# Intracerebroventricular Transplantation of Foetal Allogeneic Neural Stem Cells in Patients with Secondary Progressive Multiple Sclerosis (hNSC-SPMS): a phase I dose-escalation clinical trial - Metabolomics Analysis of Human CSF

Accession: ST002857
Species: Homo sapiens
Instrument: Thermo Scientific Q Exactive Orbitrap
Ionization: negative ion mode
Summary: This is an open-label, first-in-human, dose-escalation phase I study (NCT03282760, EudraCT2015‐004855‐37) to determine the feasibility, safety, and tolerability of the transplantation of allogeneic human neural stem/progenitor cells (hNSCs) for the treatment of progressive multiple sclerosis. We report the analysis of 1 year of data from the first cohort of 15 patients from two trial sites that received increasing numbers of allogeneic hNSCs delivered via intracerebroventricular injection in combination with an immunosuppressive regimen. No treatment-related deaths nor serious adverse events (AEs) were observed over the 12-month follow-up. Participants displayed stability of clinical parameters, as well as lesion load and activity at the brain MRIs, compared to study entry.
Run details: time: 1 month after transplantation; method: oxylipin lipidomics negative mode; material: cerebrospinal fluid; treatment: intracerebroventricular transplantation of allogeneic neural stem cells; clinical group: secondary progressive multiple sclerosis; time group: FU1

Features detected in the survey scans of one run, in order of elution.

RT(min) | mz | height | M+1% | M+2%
5.10 | 234.9214 | 2.4e4 | - | -
5.11 | 453.0367 | 3.1e5 | 23 | -
5.11 | 347.0113 | 2.9e5 | 19 | 12
5.11 | 539.0936 | 2.7e5 | 44 | 27
5.11 | 232.9244 | 2.2e5 | - | -
5.11 | 671.1004 | 2.1e5 | 65 | 54
5.11 | 602.0893 | 1.7e5 | 49 | 44
5.11 | 350.9699 | 1.6e5 | 29 | -
5.11 | 465.0562 | 1.6e5 | 27 | 60
5.11 | 653.0867 | 1.4e5 | 39 | 23
5.11 | 507.0022 | 1.4e5 | 32 | -
5.11 | 418.9590 | 1.3e5 | 29 | 21
5.11 | 491.0905 | 1.3e5 | 40 | -
5.11 | 667.0486 | 1.2e5 | 50 | 41
5.11 | 731.0671 | 1.2e5 | 66 | 52
5.11 | 305.9636 | 9.0e4 | - | -
5.11 | 643.1419 | 8.8e4 | 39 | 31
5.11 | 306.9611 | 8.1e4 | - | -
5.11 | 638.0352 | 7.7e4 | 62 | -
5.11 | 627.1095 | 7.4e4 | 47 | -
5.11 | 561.0571 | 7.4e4 | 36 | 23
5.11 | 393.0169 | 6.4e4 | - | -
5.11 | 581.0480 | 4.6e4 | - | -
5.11 | 539.0129 | 3.9e4 | - | -
5.11 | 642.0182 | 3.5e4 | - | -
5.11 | 389.0584 | 3.4e4 | - | -
5.11 | 576.9981 | 3.3e4 | - | -
5.11 | 638.1260 | 3.3e4 | - | -
5.11 | 643.0152 | 3.3e4 | - | -
5.11 | 490.9990 | 3.0e4 | - | -
5.11 | 537.0775 | 2.6e4 | - | -
5.11 | 320.9771 | 2.4e4 | - | -
5.11 | 735.0353 | 2.4e4 | - | -
5.11 | 700.9835 | 2.3e4 | - | -
5.11 | 527.0210 | 5.0e4 | 45 | -
5.11 | 525.0423 | 3.7e4 | - | -
5.11 | 615.1100 | 3.6e4 | 52 | -
5.11 | 478.2939 | 3.1e4 | - | -
5.11 | 624.1081 | 3.0e4 | - | -
5.11 | 713.0536 | 2.7e4 | - | -
5.11 | 639.1274 | 2.4e4 | - | -
5.11 | 395.0141 | 2.3e4 | - | -
5.11 | 662.0562 | 2.3e4 | - | -
5.12 | 635.0374 | 2.4e5 | 48 | 63
5.12 | 645.0663 | 1.9e5 | 50 | 43
5.12 | 623.1263 | 7.2e4 | 38 | 23
5.12 | 701.4277 | 7.0e4 | 53 | -
5.12 | 316.0571 | 4.2e4 | - | -
5.12 | 317.0188 | 4.0e4 | - | -
5.12 | 171.0192 | 2.7e4 | - | -
5.13 | 671.2682 | 3.4e5 | 32 | 33
5.13 | 298.0462 | 3.0e5 | - | -
5.13 | 315.0581 | 2.1e5 | - | -
5.13 | 647.1098 | 2.1e5 | 47 | 61
5.13 | 659.0277 | 1.5e5 | 56 | 40
5.13 | 240.0638 | 9.7e4 | - | -
5.13 | 725.3234 | 6.7e4 | 42 | -
5.13 | 701.1653 | 6.4e4 | 46 | 40
5.13 | 611.1335 | 4.2e4 | 57 | -
5.13 | 698.2871 | 3.7e4 | - | -
5.13 | 691.3985 | 3.3e4 | - | -
5.13 | 300.0436 | 2.9e4 | - | -
5.13 | 317.0544 | 2.6e4 | - | -
5.13 | 674.1293 | 2.4e4 | - | -
5.13 | 358.9937 | 2.3e4 | - | -
5.13 | 651.1059 | 3.8e4 | - | -
5.13 | 689.0928 | 3.7e4 | - | -
5.13 | 351.2212 | 3.2e4 | - | -
5.13 | 379.1563 | 2.5e4 | - | -
5.13 | 223.3767 | 2.4e4 | - | -
5.14 | 363.2214 | 1.8e5 | 19 | -
5.14 | 415.1468 | 3.9e4 | - | -
5.14 | 369.1412 | 9.6e4 | 22 | -
5.14 | 285.1245 | 2.3e4 | - | -
5.14 | 759.0437 | 2.2e4 | - | -
5.15 | 605.2387 | 8.2e4 | 46 | -
5.15 | 333.1384 | 6.3e4 | - | -
5.15 | 581.2412 | 5.4e4 | 44 | -
5.15 | 524.3358 | 3.7e4 | - | -
5.15 | 505.3022 | 2.9e4 | - | -
5.15 | 353.2159 | 2.5e4 | - | -
5.15 | 257.2123 | 2.5e4 | - | -
5.16 | 613.0756 | 6.5e4 | 51 | 35
5.16 | 434.3044 | 3.1e4 | - | -
5.16 | 553.0369 | 2.9e4 | 56 | -
5.18 | 297.2437 | 1.0e5 | 21 | -
5.19 | 359.0105 | 5.0e4 | - | -
5.19 | 597.0814 | 2.3e5 | 51 | 33
5.19 | 299.2593 | 1.0e5 | 22 | -
5.19 | 358.0137 | 9.1e4 | - | -
5.19 | 643.0869 | 9.0e4 | 51 | 34
5.19 | 477.3700 | 4.1e4 | - | -
5.19 | 633.0580 | 4.0e4 | 60 | 55
5.19 | 431.1235 | 3.9e4 | 36 | -
5.20 | 523.0624 | 3.3e5 | 46 | 31
5.20 | 271.2281 | 1.4e5 | 19 | -
5.20 | 559.0390 | 7.6e4 | 49 | 66
5.20 | 451.0229 | 2.9e4 | - | -
5.21 | 321.2108 | 8.1e4 | 20 | -
5.21 | 374.0636 | 3.2e4 | - | -
5.22 | 531.3177 | 5.7e4 | 34 | -
5.22 | 224.0323 | 4.6e4 | - | -
5.23 | 733.1374 | 1.6e5 | 55 | 47
5.23 | 723.1079 | 4.6e4 | 70 | 73
5.24 | 694.4310 | 2.9e4 | - | -
5.24 | 302.0224 | 2.4e4 | - | -
5.24 | 300.0256 | 2.5e5 | - | -
5.24 | 301.0233 | 1.7e5 | - | -
5.25 | 575.0884 | 6.7e4 | - | -
5.25 | 574.0904 | 5.7e4 | - | -
5.25 | 537.1141 | 2.9e4 | - | -
5.26 | 436.2835 | 3.8e4 | - | -
5.26 | 515.0514 | 3.6e4 | - | -
5.26 | 685.4175 | 3.2e4 | - | -
5.27 | 519.1035 | 9.8e4 | 55 | -
5.28 | 287.0619 | 3.0e5 | - | -
5.28 | 301.0411 | 2.2e5 | - | -
5.28 | 378.2759 | 1.8e5 | - | -
5.28 | 103.0387 | 1.8e5 | - | -
5.28 | 659.0270 | 1.5e5 | - | -
5.28 | 159.9746 | 1.3e5 | - | -
5.28 | 639.1826 | 1.2e5 | - | -
5.28 | 436.0826 | 9.5e4 | - | -
5.29 | 136.0467 | 2.7e5 | - | -
5.29 | 133.0678 | 2.3e5 | - | -
5.29 | 150.9877 | 2.3e5 | - | -
5.29 | 167.0192 | 1.8e5 | - | -
5.29 | 243.0353 | 1.5e5 | - | -
5.29 | 623.1515 | 1.5e5 | - | -
5.29 | 126.0548 | 1.1e5 | - | -
5.29 | 239.4485 | 3.5e5 | - | -
5.29 | 223.3785 | 3.3e5 | - | -
5.29 | 598.1303 | 2.0e5 | - | -
5.29 | 131.0701 | 6.8e4 | - | -
5.30 | 221.0486 | 2.0e5 | - | -
5.30 | 511.2340 | 1.0e5 | - | -
5.30 | 509.0642 | 3.0e5 | - | -
5.30 | 286.0652 | 2.8e5 | - | -
5.30 | 139.0058 | 1.6e5 | - | -
5.30 | 449.3119 | 1.1e5 | - | -
5.31 | 391.0195 | 2.1e5 | - | -
5.31 | 531.0463 | 1.4e5 | - | -
5.31 | 467.0527 | 1.3e5 | - | -
5.31 | 643.1403 | 9.6e4 | - | -
5.31 | 224.6743 | 7.7e4 | - | -
5.32 | 313.6576 | 3.4e5 | - | -
5.32 | 553.1097 | 1.8e5 | - | -
5.32 | 312.4967 | 2.3e5 | - | -
5.32 | 510.0650 | 1.3e5 | - | -
5.32 | 165.2612 | 1.3e5 | - | -
5.32 | 507.0307 | 6.6e4 | - | -
5.32 | 296.5110 | 5.1e4 | - | -
5.32 | 657.1584 | 4.8e4 | - | -
5.32 | 121.0395 | 3.9e4 | - | -
5.33 | 567.0885 | 3.4e5 | 44 | 36
5.33 | 575.0703 | 1.2e5 | - | -
5.33 | 495.0487 | 1.1e5 | - | -
5.33 | 377.0035 | 1.1e5 | - | -
5.33 | 299.2588 | 9.0e4 | - | -
5.33 | 106.0397 | 5.6e4 | - | -
5.33 | 491.0901 | 4.7e4 | - | -
5.33 | 159.8929 | 4.5e4 | - | -
5.33 | 125.0708 | 3.5e4 | - | -
5.33 | 595.1016 | 1.2e5 | 51 | 34
5.33 | 433.0113 | 1.1e5 | - | -
5.33 | 129.0545 | 8.5e4 | - | -
5.33 | 326.1877 | 7.4e4 | - | -
5.33 | 164.0820 | 4.2e4 | - | -
5.34 | 391.1503 | 1.9e5 | 25 | 38
5.34 | 649.0889 | 1.0e5 | 37 | 74
5.34 | 103.0387 | 1.0e5 | - | -
5.34 | 451.0228 | 7.0e4 | 34 | -
5.34 | 599.3205 | 6.3e4 | - | -
5.34 | 117.9274 | 5.7e4 | - | -
5.34 | 203.0594 | 4.4e4 | - | -
5.34 | 153.0659 | 3.5e4 | - | -
5.34 | 134.0348 | 3.2e4 | - | -
5.34 | 169.0973 | 3.0e4 | - | -
5.34 | 138.0549 | 2.7e4 | - | -
5.34 | 282.9946 | 9.3e4 | - | -
5.34 | 171.1018 | 6.6e4 | - | -
5.34 | 143.0451 | 5.9e4 | - | -
5.34 | 656.1601 | 5.0e4 | - | -
5.34 | 164.8202 | 4.5e4 | - | -
5.34 | 403.0918 | 4.4e4 | - | -
5.34 | 594.1227 | 3.5e4 | - | -
5.34 | 257.1752 | 3.2e4 | - | -
5.34 | 148.0506 | 3.1e4 | - | -
5.34 | 154.9951 | 2.7e4 | - | -
5.34 | 174.0011 | 2.5e4 | - | -
5.34 | 122.0347 | 2.2e4 | - | -
5.35 | 300.0254 | 2.9e5 | - | -
5.35 | 607.4697 | 7.9e4 | - | -
5.35 | 153.1023 | 2.9e4 | - | -
5.35 | 167.0817 | 2.8e4 | - | -
5.36 | 301.0231 | 2.2e5 | - | -
5.36 | 140.0706 | 8.2e4 | - | -
5.36 | 557.0594 | 5.1e4 | 59 | 64
5.36 | 238.9589 | 2.4e4 | - | -
5.36 | 600.1144 | 3.4e4 | - | -
